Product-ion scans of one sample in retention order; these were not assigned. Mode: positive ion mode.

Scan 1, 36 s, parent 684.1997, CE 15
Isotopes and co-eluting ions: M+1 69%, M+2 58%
<peaks>
147.0658: 161
149.0444: 86
207.0317: 413
221.0834: 389
266.9982: 349
281.0498: 298
324.9859: 192
341.0178: 1000
342.0165: 253
343.0139: 193
344.0116: 78
355.0704: 480
356.0687: 154
400.9836: 114
429.0872: 472
430.0880: 236
431.0854: 111
684.1986: 183
</peaks>

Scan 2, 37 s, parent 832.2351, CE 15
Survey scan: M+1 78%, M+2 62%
<peaks>
147.0650: 153
207.0315: 145
221.0838: 521
266.9987: 372
281.0510: 761
282.0490: 129
283.0477: 94
326.9627: 121
341.0179: 209
355.0681: 1000
356.0648: 137
356.0724: 239
357.0660: 131
400.9846: 144
415.0334: 107
429.0845: 108
832.2258: 145
832.2455: 165
</peaks>

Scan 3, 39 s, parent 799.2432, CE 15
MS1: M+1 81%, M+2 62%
<peaks>
264.1868: 772
293.9310: 815
301.1663: 837
340.7510: 554
377.8882: 554
450.3368: 609
478.5243: 598
503.2054: 554
534.3627: 957
543.8510: 793
544.7520: 804
603.3181: 772
615.8812: 663
726.9774: 652
741.6385: 609
749.1865: 587
758.0884: 815
785.4942: 1000
</peaks>

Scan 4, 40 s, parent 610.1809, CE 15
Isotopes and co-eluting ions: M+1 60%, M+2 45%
<peaks>
147.0652: 184
149.0460: 70
207.0335: 97
221.0833: 310
222.0858: 136
250.9691: 48
265.0169: 74
266.9989: 615
267.9991: 176
268.9964: 81
281.0496: 418
282.0505: 66
326.9642: 130
355.0689: 1000
356.0674: 319
357.0620: 88
400.9839: 271
401.9806: 61
</peaks>

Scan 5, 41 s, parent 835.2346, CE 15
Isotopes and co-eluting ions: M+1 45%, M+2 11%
<peaks>
147.0676: 332
207.0345: 286
208.0336: 188
221.0808: 221
221.0866: 265
222.0820: 177
223.0825: 409
266.9981: 409
268.9926: 228
269.0019: 240
281.0503: 501
282.0508: 270
283.0478: 358
355.0663: 582
356.0698: 1000
357.0698: 589
358.0697: 195
835.2293: 219
</peaks>

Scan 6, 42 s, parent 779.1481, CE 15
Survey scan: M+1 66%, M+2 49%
<peaks>
112.8984: 141
139.9158: 141
355.0633: 183
403.1092: 251
449.6810: 157
483.4211: 146
509.4459: 146
509.4613: 141
509.9149: 172
536.4791: 146
537.4783: 172
545.5461: 141
548.6232: 188
652.6486: 240
717.5540: 413
764.9648: 329
779.1393: 1000
779.1551: 934
</peaks>

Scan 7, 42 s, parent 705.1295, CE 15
<peaks>
154.1222: 132
174.1125: 173
184.0732: 223
282.0596: 247
375.2065: 239
400.7581: 140
430.3656: 338
449.3682: 190
484.1527: 173
504.7121: 231
582.7871: 165
592.3532: 272
603.5339: 173
622.5926: 355
624.6652: 346
633.1590: 214
672.6957: 247
705.1354: 1000
</peaks>

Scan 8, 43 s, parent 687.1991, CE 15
<peaks>
207.0293: 373
208.0307: 298
209.0312: 234
221.0857: 228
222.0863: 362
223.0819: 508
266.9992: 255
268.9952: 212
341.0149: 962
342.0145: 321
343.0103: 362
343.0167: 1000
344.0164: 313
355.0698: 213
356.0675: 345
402.9840: 212
429.0890: 276
431.0837: 667
</peaks>

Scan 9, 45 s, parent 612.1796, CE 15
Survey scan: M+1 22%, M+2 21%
<peaks>
147.0659: 477
221.0819: 313
250.9703: 281
266.9995: 844
267.9998: 571
268.9966: 366
281.0475: 424
282.0542: 414
283.0488: 772
327.9680: 366
355.0693: 837
356.0694: 615
357.0659: 1000
358.0688: 456
401.9898: 263
402.9822: 306
428.2356: 712
527.2743: 260
</peaks>

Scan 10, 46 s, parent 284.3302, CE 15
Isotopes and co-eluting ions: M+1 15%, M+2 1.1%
<peaks>
168.0824: 90
174.0933: 118
178.9636: 180
193.9830: 161
221.1158: 118
222.9395: 100
230.0073: 109
246.1501: 133
250.9686: 521
250.9886: 100
251.3108: 100
252.9629: 118
252.9696: 165
267.9999: 403
268.9745: 142
270.9678: 95
271.1433: 294
284.3326: 1000
</peaks>

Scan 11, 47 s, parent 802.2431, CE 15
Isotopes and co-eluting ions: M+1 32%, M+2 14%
<peaks>
283.2674: 635
283.7549: 482
296.3003: 306
331.1250: 424
335.9386: 424
379.2481: 424
472.3287: 1000
485.1467: 776
504.3292: 459
548.1087: 435
555.8206: 306
608.2023: 471
639.8997: 353
649.5899: 329
664.5353: 329
768.9501: 471
784.4655: 412
794.1943: 388
</peaks>

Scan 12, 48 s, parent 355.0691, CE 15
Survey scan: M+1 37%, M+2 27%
<peaks>
103.0762: 161
179.9655: 161
250.9634: 293
252.9386: 238
252.9625: 316
264.9784: 196
267.0008: 1000
267.9980: 182
271.2038: 252
271.2168: 442
292.7672: 182
298.2381: 337
308.9507: 203
309.0522: 210
310.9680: 372
324.9811: 298
325.3318: 182
348.6917: 302
</peaks>

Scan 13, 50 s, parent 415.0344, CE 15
<peaks>
145.1024: 211
149.0254: 364
253.1416: 270
259.8143: 226
296.9210: 299
311.0862: 481
313.2044: 226
322.2612: 189
326.9613: 1000
326.9705: 736
327.9599: 665
327.9707: 253
328.9667: 590
344.9794: 167
374.2853: 175
398.9917: 153
399.0062: 146
400.9902: 160
</peaks>

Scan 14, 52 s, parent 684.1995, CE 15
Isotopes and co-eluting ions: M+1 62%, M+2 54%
<peaks>
147.0663: 185
207.0327: 309
221.0846: 429
222.0876: 118
266.9985: 424
281.0494: 226
283.0456: 92
324.9854: 139
341.0167: 1000
342.0168: 404
343.0133: 123
355.0684: 328
356.0687: 121
400.9850: 154
429.0869: 490
430.0895: 191
431.0836: 112
684.1996: 119
</peaks>

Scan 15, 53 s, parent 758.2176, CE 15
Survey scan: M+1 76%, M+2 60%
<peaks>
147.0657: 292
149.0459: 102
207.0323: 213
221.0844: 328
281.0505: 1000
282.0506: 288
283.0466: 155
326.9660: 137
341.0097: 102
341.0189: 320
342.0161: 183
355.0663: 142
415.0352: 202
416.0341: 78
429.0856: 218
503.1065: 134
504.1060: 83
758.2173: 147
</peaks>

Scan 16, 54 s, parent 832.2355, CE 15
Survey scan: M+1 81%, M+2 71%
<peaks>
147.0653: 166
207.0329: 118
221.0843: 741
266.9942: 156
267.0000: 174
281.0500: 854
282.0496: 167
283.0448: 117
326.9659: 143
341.0122: 187
341.0206: 173
342.0163: 189
355.0688: 1000
356.0688: 405
357.0677: 259
400.9844: 99
415.0344: 112
832.2408: 129
</peaks>

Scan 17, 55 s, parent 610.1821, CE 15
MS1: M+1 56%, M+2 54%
<peaks>
147.0655: 205
149.0452: 122
199.0256: 72
221.0836: 398
222.0773: 70
266.9989: 729
268.0017: 231
281.0511: 473
282.0481: 139
326.9633: 71
355.0703: 1000
356.0605: 68
356.0682: 256
357.0631: 131
384.9435: 65
400.9837: 279
402.9903: 85
492.6789: 203
</peaks>

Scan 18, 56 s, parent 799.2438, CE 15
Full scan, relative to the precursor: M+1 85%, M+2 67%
<peaks>
112.8962: 662
139.9173: 785
184.0743: 615
290.0474: 877
327.0308: 723
469.1886: 631
498.9304: 600
546.0347: 508
548.1459: 692
561.4073: 584
624.0876: 477
644.7306: 600
684.7342: 615
695.6884: 938
721.9165: 615
725.7441: 1000
745.0273: 969
749.8678: 646
</peaks>

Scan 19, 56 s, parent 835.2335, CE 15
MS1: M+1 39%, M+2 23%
<peaks>
111.9797: 298
147.0666: 278
207.0330: 284
221.0837: 553
223.0831: 192
266.9983: 196
267.9983: 233
268.9952: 221
271.9826: 353
281.0500: 537
282.0475: 194
282.0551: 191
283.0478: 339
343.0103: 219
355.0707: 1000
356.0684: 568
357.0640: 296
358.0634: 189
</peaks>

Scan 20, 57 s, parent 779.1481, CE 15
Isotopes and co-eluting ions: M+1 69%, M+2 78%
<peaks>
135.1202: 206
153.0942: 206
468.2326: 134
488.5811: 170
496.5327: 139
507.3716: 149
537.4761: 227
537.4889: 199
544.5182: 200
583.4341: 129
655.9501: 221
683.5773: 134
696.2263: 149
741.3766: 123
746.6492: 298
750.4974: 129
776.2559: 185
779.1533: 1000
</peaks>

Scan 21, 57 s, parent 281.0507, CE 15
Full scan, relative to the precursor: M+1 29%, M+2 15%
<peaks>
151.0271: 333
164.9816: 211
175.1126: 211
192.9789: 260
197.1035: 243
201.0465: 285
203.1801: 309
207.9921: 268
208.0331: 268
212.0557: 211
218.1539: 390
224.0372: 342
240.2307: 512
248.9890: 1000
250.9666: 862
251.9731: 206
265.0190: 544
267.0008: 325
</peaks>

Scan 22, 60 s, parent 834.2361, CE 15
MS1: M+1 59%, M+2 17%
<peaks>
147.0668: 583
207.0325: 394
221.0843: 962
222.0848: 635
266.9972: 464
267.9978: 323
281.0499: 851
282.0514: 604
283.0548: 218
341.0244: 188
343.0149: 260
355.0602: 275
355.0705: 803
356.0636: 359
356.0725: 581
357.0666: 1000
429.0877: 273
834.2292: 286
</peaks>

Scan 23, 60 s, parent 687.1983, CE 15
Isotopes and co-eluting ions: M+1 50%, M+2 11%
<peaks>
147.0661: 358
208.0309: 481
209.0332: 292
221.0868: 323
222.0842: 320
266.9976: 360
268.0000: 454
281.0511: 417
341.0141: 603
341.0208: 369
342.0164: 594
343.0167: 1000
344.0077: 372
355.0665: 488
357.0661: 387
430.0925: 342
431.0813: 347
431.0909: 292
</peaks>

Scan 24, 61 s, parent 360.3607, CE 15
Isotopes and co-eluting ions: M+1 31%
<peaks>
119.0839: 56
133.0855: 51
135.1683: 165
136.1517: 48
205.2147: 62
217.0700: 62
237.1160: 65
268.2271: 79
268.2992: 1000
268.8108: 37
269.3018: 174
324.3599: 46
327.9633: 43
328.9694: 43
332.0846: 46
344.0145: 40
344.2773: 57
360.3597: 904
</peaks>

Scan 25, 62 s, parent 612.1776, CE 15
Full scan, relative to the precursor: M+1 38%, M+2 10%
<peaks>
147.0677: 542
149.0468: 220
149.0603: 218
208.0332: 245
221.0838: 357
222.0858: 715
266.9986: 456
267.9980: 406
268.9951: 1000
281.0516: 496
283.0500: 274
355.0688: 805
356.0708: 866
357.0714: 668
401.9820: 272
416.0359: 206
499.3081: 191
500.0757: 191
</peaks>

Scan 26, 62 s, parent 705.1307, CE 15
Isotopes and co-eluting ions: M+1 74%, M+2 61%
<peaks>
102.1287: 367
112.8948: 175
130.0017: 132
173.1371: 236
276.7955: 356
289.7921: 411
327.0815: 186
355.2946: 179
409.2371: 137
496.6725: 137
528.8320: 148
554.3101: 263
568.5901: 192
578.6318: 142
656.0669: 269
663.4905: 142
673.9858: 142
705.1248: 1000
</peaks>

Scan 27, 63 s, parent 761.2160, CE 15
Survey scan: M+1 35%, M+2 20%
<peaks>
147.0679: 321
148.0658: 193
155.8463: 445
207.0311: 327
221.0857: 205
281.0497: 1000
282.0421: 194
282.0497: 631
283.0476: 640
284.0500: 163
328.9554: 174
341.0158: 207
343.0151: 286
355.0672: 260
430.0938: 250
431.0881: 159
505.1076: 225
761.2220: 266
</peaks>

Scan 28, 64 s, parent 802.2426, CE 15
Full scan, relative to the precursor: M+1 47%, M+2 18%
<peaks>
103.9170: 551
184.0719: 460
184.0766: 847
335.2318: 500
343.0121: 526
401.9830: 474
493.0419: 410
521.4277: 577
549.6537: 410
553.0503: 410
586.8243: 603
633.6569: 474
636.4639: 577
675.6129: 692
698.3243: 526
704.0060: 500
715.7759: 654
774.6573: 1000
</peaks>

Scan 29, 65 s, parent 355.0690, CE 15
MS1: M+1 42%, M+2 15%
<peaks>
123.0841: 385
143.0846: 300
168.0847: 263
193.8860: 272
206.9951: 422
224.9346: 225
250.9632: 338
266.9967: 842
267.9978: 376
268.9781: 459
282.1877: 310
296.1686: 263
314.9294: 244
324.9846: 1000
325.9850: 741
326.9960: 394
339.1834: 713
340.0486: 319
</peaks>

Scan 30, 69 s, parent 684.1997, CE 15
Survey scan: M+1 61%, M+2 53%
<peaks>
147.0661: 253
149.0472: 115
207.0306: 255
221.0848: 464
266.9920: 134
267.0003: 314
281.0489: 316
282.0485: 151
324.9856: 198
341.0162: 1000
342.0170: 389
343.0156: 245
355.0684: 331
356.0705: 122
400.9838: 182
429.0867: 557
430.0883: 211
431.0844: 185
</peaks>

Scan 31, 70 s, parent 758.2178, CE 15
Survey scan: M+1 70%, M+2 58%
<peaks>
147.0652: 313
149.0440: 64
207.0328: 174
221.0845: 245
281.0504: 1000
282.0498: 269
299.0602: 79
324.9857: 63
326.9641: 150
341.0163: 435
342.0157: 109
343.0143: 84
355.0703: 179
415.0337: 167
429.0870: 111
430.0898: 62
504.1092: 84
758.2186: 109
</peaks>

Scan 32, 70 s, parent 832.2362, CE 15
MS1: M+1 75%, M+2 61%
<peaks>
147.0649: 206
207.0309: 139
221.0848: 486
222.0842: 179
266.9980: 233
267.9983: 88
281.0518: 618
282.0496: 179
283.0482: 129
326.9636: 154
341.0173: 236
342.0175: 111
355.0689: 1000
356.0718: 461
357.0763: 83
400.9841: 81
415.0377: 99
832.2391: 124
</peaks>

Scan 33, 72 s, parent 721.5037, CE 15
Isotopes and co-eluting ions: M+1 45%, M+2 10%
<peaks>
153.1962: 31
202.1079: 38
227.1993: 34
421.2935: 60
423.3130: 41
424.3026: 38
425.3255: 39
437.2517: 166
439.4889: 36
538.1188: 32
602.5219: 50
603.5331: 57
607.3939: 52
628.7324: 42
637.9340: 32
663.4398: 85
721.5005: 1000
721.5142: 341
</peaks>

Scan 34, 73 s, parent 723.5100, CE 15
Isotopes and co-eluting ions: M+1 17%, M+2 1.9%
<peaks>
112.0780: 24
216.1213: 37
216.1262: 31
293.2101: 32
305.2489: 22
339.2946: 36
423.3048: 26
439.1991: 28
476.8206: 22
517.3516: 40
585.3768: 23
617.9025: 25
618.8947: 41
630.0680: 22
685.4332: 1000
686.4453: 42
721.5093: 29
723.5199: 53
</peaks>

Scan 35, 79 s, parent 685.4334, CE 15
<peaks>
147.0650: 297
207.0319: 311
209.0119: 116
221.0843: 333
222.0812: 125
266.9980: 444
267.9994: 190
281.0510: 415
341.0163: 1000
342.0159: 481
343.0172: 309
355.0674: 389
356.0671: 126
400.9832: 247
429.0863: 411
430.0919: 306
432.0840: 161
685.4306: 174
</peaks>

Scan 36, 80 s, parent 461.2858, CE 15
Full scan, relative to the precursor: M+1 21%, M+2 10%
<peaks>
461.2858: 1000
</peaks>

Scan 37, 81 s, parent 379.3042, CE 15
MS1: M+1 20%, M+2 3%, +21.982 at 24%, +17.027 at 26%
<peaks>
133.0873: 542
141.0692: 593
145.0681: 610
171.1438: 661
173.1080: 542
227.0664: 576
238.0849: 627
254.1253: 576
277.1856: 1000
282.1957: 525
294.2078: 678
295.1947: 729
308.0210: 729
328.9201: 898
335.1186: 949
338.1732: 729
362.0109: 627
369.0732: 559
</peaks>

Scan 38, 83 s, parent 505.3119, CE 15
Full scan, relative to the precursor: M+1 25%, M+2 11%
<peaks>
505.3122: 1000
</peaks>

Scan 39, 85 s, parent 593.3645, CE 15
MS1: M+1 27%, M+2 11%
<peaks>
593.3641: 1000
</peaks>

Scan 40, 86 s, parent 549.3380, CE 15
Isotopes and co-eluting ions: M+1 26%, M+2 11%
<peaks>
298.3485: 11
549.3381: 1000
</peaks>

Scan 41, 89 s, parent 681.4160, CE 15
<peaks>
147.0648: 35
207.0324: 33
207.0374: 13
221.0858: 39
266.9988: 31
281.0480: 28
324.9837: 18
341.0175: 130
355.0670: 55
355.0764: 18
429.0885: 55
429.0958: 20
430.0907: 13
439.2058: 13
495.2637: 48
607.3924: 29
663.4464: 19
681.4163: 1000
</peaks>

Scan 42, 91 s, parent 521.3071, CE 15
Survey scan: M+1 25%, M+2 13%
<peaks>
103.0791: 17
133.0776: 30
149.0464: 23
173.0956: 16
183.1151: 14
191.0718: 12
203.1824: 13
243.1236: 24
251.0922: 14
387.3089: 15
420.0025: 15
467.0426: 14
473.9089: 13
477.3026: 17
483.3035: 13
485.3514: 17
485.3614: 12
521.3065: 1000
</peaks>

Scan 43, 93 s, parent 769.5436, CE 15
<peaks>
133.0844: 187
177.1115: 188
195.0036: 257
333.1819: 145
405.1605: 162
405.1704: 117
472.4696: 102
480.2813: 117
579.5221: 136
590.7394: 176
599.4926: 207
600.5150: 142
612.5375: 105
745.7103: 146
761.0239: 195
761.5398: 195
762.0292: 106
769.5451: 1000
</peaks>

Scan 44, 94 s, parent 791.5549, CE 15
<peaks>
133.0862: 246
135.1174: 45
177.1113: 117
184.0737: 428
195.0027: 85
339.2882: 45
341.3079: 51
395.3022: 62
601.5076: 198
601.5212: 455
602.5181: 295
603.5316: 1000
604.5351: 320
623.5112: 112
783.0525: 117
783.5408: 72
784.5483: 77
791.5565: 453
</peaks>

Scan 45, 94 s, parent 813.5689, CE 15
<peaks>
102.0659: 63
113.0100: 102
125.0003: 97
133.0865: 234
177.1142: 65
184.0743: 1000
185.0747: 44
624.5095: 93
625.5159: 94
627.5398: 41
679.4189: 56
716.3066: 49
776.9678: 58
793.7041: 45
805.0563: 148
805.5524: 62
806.0514: 42
813.5671: 591
</peaks>

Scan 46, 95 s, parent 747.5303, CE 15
<peaks>
177.1148: 59
184.0715: 48
313.2742: 76
314.2767: 65
339.2910: 65
437.2235: 43
539.1138: 50
561.4863: 66
574.4965: 44
575.5013: 593
576.5096: 194
577.5174: 1000
578.5219: 224
585.0092: 51
595.3503: 61
731.5025: 52
731.5208: 106
747.5381: 50
</peaks>

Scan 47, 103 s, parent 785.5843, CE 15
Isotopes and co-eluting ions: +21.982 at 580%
<peaks>
125.0004: 60
184.0737: 1000
185.0770: 70
186.0783: 17
785.5854: 76
</peaks>

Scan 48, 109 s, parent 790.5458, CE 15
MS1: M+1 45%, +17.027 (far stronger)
<peaks>
125.0005: 56
166.0629: 12
184.0737: 1000
185.0770: 47
702.4684: 11
756.5513: 75
757.5545: 39
772.5461: 46
773.5501: 30
790.5565: 34
</peaks>

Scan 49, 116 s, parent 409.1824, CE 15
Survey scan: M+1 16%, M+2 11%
<peaks>
123.1194: 8
148.1166: 15
171.1159: 9
187.1294: 8
264.1738: 12
282.1079: 8
293.2661: 14
305.1346: 10
306.1453: 12
311.1655: 8
324.3677: 11
333.1331: 8
342.1980: 18
364.4049: 8
365.6544: 8
373.3701: 11
395.2908: 8
409.1809: 1000
</peaks>

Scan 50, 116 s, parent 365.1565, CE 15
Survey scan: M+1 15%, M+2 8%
<peaks>
107.0501: 23
131.0493: 26
189.1408: 27
207.0317: 24
232.1371: 28
234.0854: 31
251.0513: 24
252.9317: 27
252.9858: 23
269.0832: 39
274.8623: 28
284.9021: 30
285.9015: 27
296.9159: 46
307.1691: 24
324.9830: 33
326.9625: 40
365.1563: 1000
</peaks>

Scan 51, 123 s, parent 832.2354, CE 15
<peaks>
125.0004: 70
147.0665: 51
184.0739: 1000
185.0767: 76
207.0323: 48
221.0840: 117
222.0866: 24
266.9988: 59
267.9976: 23
281.0514: 168
282.0494: 33
283.0472: 25
326.9661: 40
341.0194: 70
355.0693: 271
356.0701: 83
357.0670: 53
415.0331: 25
</peaks>

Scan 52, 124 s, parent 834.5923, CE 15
<peaks>
125.0005: 65
147.0652: 65
184.0728: 1000
185.0754: 82
221.0820: 87
222.0826: 28
222.0885: 27
267.0003: 32
281.0521: 165
282.0488: 62
283.0502: 61
324.9856: 24
341.0157: 32
355.0690: 132
356.0723: 77
357.0692: 105
416.0336: 26
834.5942: 155
</peaks>

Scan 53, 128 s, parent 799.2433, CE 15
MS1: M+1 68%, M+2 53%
<peaks>
124.9990: 90
166.0606: 121
180.1401: 57
184.0734: 1000
185.0778: 107
262.7610: 57
331.2270: 49
361.4362: 35
501.1534: 41
508.4063: 45
578.5143: 39
617.4615: 39
619.4630: 65
619.4776: 44
739.4535: 267
740.4706: 68
780.5008: 39
791.5389: 52
</peaks>

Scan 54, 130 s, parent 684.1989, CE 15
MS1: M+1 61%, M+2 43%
<peaks>
147.0652: 124
207.0326: 412
221.0843: 458
222.0862: 81
266.9994: 227
281.0499: 216
282.0490: 98
324.9852: 96
341.0174: 1000
342.0186: 358
343.0173: 159
355.0683: 321
356.0685: 144
400.9819: 176
429.0802: 158
429.0890: 449
430.0882: 242
684.1996: 155
</peaks>

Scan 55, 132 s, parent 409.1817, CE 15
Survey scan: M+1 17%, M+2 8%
<peaks>
128.0627: 69
130.0805: 35
144.8860: 60
148.0049: 32
187.1496: 37
195.1200: 51
211.1467: 75
220.9676: 32
227.2646: 38
238.0642: 44
270.2281: 38
335.7627: 38
346.1216: 46
375.8888: 32
392.0818: 38
398.7774: 35
409.1772: 845
409.1875: 1000
</peaks>

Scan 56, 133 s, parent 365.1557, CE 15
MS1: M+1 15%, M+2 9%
<peaks>
105.0712: 56
117.0717: 61
121.0663: 157
128.0637: 73
161.0923: 63
178.0273: 61
199.1495: 70
209.0972: 87
240.7903: 61
243.1362: 101
251.0997: 63
284.3441: 171
304.0969: 112
322.2064: 61
324.3263: 122
326.9672: 180
327.9603: 70
365.1575: 1000
</peaks>

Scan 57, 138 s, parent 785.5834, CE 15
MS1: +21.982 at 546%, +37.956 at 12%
<peaks>
125.0005: 69
166.0612: 11
184.0739: 1000
185.0768: 79
186.0789: 28
785.5744: 49
785.5898: 41
</peaks>

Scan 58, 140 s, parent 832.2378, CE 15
<peaks>
125.0008: 48
147.0661: 27
149.0450: 31
184.0737: 1000
185.0770: 76
207.0329: 39
221.0848: 105
266.9995: 93
268.0016: 18
281.0505: 163
282.0531: 27
326.9648: 19
341.0177: 52
342.0207: 22
355.0689: 261
356.0699: 78
357.0672: 51
832.2383: 31
</peaks>

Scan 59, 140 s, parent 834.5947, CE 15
<peaks>
125.0008: 117
147.0662: 42
184.0739: 1000
185.0769: 146
186.0773: 29
207.0323: 50
221.0838: 35
223.0818: 40
266.9990: 59
281.0509: 113
282.0490: 42
282.0553: 30
327.9655: 29
343.0155: 57
355.0711: 189
356.0694: 138
357.0678: 110
834.5920: 143
</peaks>

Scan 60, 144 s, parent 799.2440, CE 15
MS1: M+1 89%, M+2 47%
<peaks>
125.0010: 79
129.0717: 51
184.0720: 1000
185.0766: 66
338.3190: 64
432.1950: 48
538.4995: 47
590.1960: 56
619.4641: 64
623.4869: 64
662.1450: 60
694.7945: 57
739.4561: 162
739.4712: 151
740.4530: 48
740.4662: 68
766.5750: 48
772.6350: 65
</peaks>

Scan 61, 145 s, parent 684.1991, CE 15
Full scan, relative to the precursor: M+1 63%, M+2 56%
<peaks>
147.0660: 277
207.0327: 406
221.0849: 316
222.0845: 123
266.9985: 257
267.9962: 79
281.0492: 262
324.9855: 165
341.0164: 1000
342.0190: 281
343.0121: 151
355.0693: 252
356.0667: 110
400.9847: 132
429.0849: 356
430.0897: 200
431.0877: 97
684.1964: 108
</peaks>

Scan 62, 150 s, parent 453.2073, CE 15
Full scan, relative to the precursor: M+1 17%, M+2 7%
<peaks>
107.0829: 23
165.0470: 27
199.1110: 23
253.1958: 19
262.0565: 18
276.1936: 31
282.2789: 35
293.1072: 16
296.2966: 18
301.2220: 21
313.2803: 68
314.2804: 26
341.7707: 22
353.7421: 18
366.4112: 34
380.8369: 30
436.4902: 17
453.2083: 1000
</peaks>

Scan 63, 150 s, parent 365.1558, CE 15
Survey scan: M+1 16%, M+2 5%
<peaks>
105.0671: 324
109.0766: 200
110.0099: 306
118.0685: 236
147.1051: 254
194.1108: 280
232.0992: 280
237.0628: 446
241.1561: 245
245.1818: 227
261.1763: 271
265.9760: 254
283.1988: 192
324.3324: 192
324.9894: 193
326.9747: 331
338.2948: 315
365.1538: 1000
</peaks>

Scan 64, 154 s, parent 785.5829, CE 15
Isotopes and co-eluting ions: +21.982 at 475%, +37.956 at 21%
<peaks>
105.1098: 12
124.9999: 55
166.0623: 13
184.0734: 1000
185.0734: 30
185.0782: 69
186.0766: 14
645.4856: 11
676.1998: 12
785.5833: 57
</peaks>

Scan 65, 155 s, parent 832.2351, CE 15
<peaks>
125.0002: 119
147.0665: 124
184.0732: 1000
207.0317: 88
221.0845: 205
266.9945: 49
267.0009: 68
281.0506: 313
282.0532: 93
341.0160: 137
342.0171: 38
355.0695: 617
356.0652: 62
356.0720: 90
357.0667: 83
415.0359: 77
416.0377: 42
832.2399: 90
</peaks>

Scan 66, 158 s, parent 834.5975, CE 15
<peaks>
125.0007: 62
184.0734: 1000
185.0777: 79
186.0783: 50
207.0308: 57
221.0843: 155
222.0846: 61
266.9980: 96
268.9973: 43
281.0511: 159
282.0501: 81
283.0465: 126
355.0687: 219
356.0659: 54
356.0724: 137
357.0714: 103
431.0823: 47
834.5923: 155
</peaks>

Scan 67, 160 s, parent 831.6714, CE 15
<peaks>
147.0664: 116
184.0739: 1000
185.0760: 68
207.0322: 139
221.0838: 253
266.9981: 199
281.0516: 469
282.0538: 46
326.9668: 69
341.0162: 156
342.0153: 38
355.0697: 543
356.0689: 114
357.0665: 46
400.9833: 70
415.0397: 47
429.0900: 55
503.1018: 53
</peaks>

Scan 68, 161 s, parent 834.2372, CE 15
<peaks>
124.9998: 114
147.0647: 99
184.0737: 1000
221.0847: 209
222.0840: 73
266.9984: 106
267.9994: 119
281.0506: 377
282.0509: 104
283.0498: 122
341.0193: 140
342.0159: 83
355.0706: 474
356.0710: 338
357.0659: 221
417.0318: 61
431.0897: 74
834.2362: 70
</peaks>

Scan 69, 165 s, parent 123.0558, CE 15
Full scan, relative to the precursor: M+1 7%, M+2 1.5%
<peaks>
102.2614: 508
123.0570: 1000
</peaks>

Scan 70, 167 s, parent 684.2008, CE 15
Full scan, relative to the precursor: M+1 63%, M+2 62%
<peaks>
147.0652: 240
149.0462: 107
207.0326: 307
221.0852: 395
225.0405: 106
266.9979: 375
281.0488: 170
281.0542: 91
324.9875: 151
341.0184: 1000
342.0197: 206
355.0622: 104
355.0706: 356
356.0691: 191
357.0693: 180
429.0872: 356
430.0868: 188
431.0900: 105
</peaks>

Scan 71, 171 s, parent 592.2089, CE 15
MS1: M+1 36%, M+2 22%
<peaks>
125.0008: 12
184.0721: 58
184.0770: 33
204.8055: 8
310.3094: 7
319.1911: 8
342.3104: 9
367.2905: 10
484.2354: 9
485.2415: 8
504.5249: 13
532.2601: 7
552.2285: 11
553.6835: 7
554.2444: 21
554.2540: 13
590.1498: 8
592.2089: 1000
</peaks>

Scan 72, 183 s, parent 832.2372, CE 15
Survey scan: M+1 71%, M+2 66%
<peaks>
124.9998: 79
147.0656: 176
184.0723: 828
207.0307: 223
221.0842: 562
222.0879: 190
266.9991: 342
281.0505: 794
282.0523: 223
341.0186: 237
355.0693: 1000
356.0680: 398
356.0763: 88
357.0640: 150
357.0711: 128
416.0300: 83
429.0854: 91
832.2349: 170
</peaks>

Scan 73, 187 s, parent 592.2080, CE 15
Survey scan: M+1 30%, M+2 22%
<peaks>
104.1065: 10
104.1101: 8
166.0506: 9
184.0742: 88
185.0699: 11
185.0788: 16
267.0031: 9
314.2760: 8
388.2929: 12
452.3438: 8
453.3229: 9
467.4414: 10
487.2281: 8
498.4213: 11
533.2648: 8
554.2466: 21
588.1752: 8
592.2081: 1000
</peaks>

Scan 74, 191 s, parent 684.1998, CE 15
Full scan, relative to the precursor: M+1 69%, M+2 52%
<peaks>
147.0654: 130
207.0324: 245
208.0327: 63
221.0852: 313
222.0857: 83
266.9994: 318
281.0500: 233
324.9861: 62
341.0169: 1000
342.0191: 313
343.0165: 211
355.0681: 206
356.0677: 67
400.9816: 119
429.0884: 314
430.0879: 216
431.0834: 125
684.2010: 78
</peaks>

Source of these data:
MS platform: Waters SYNAPT G2-S
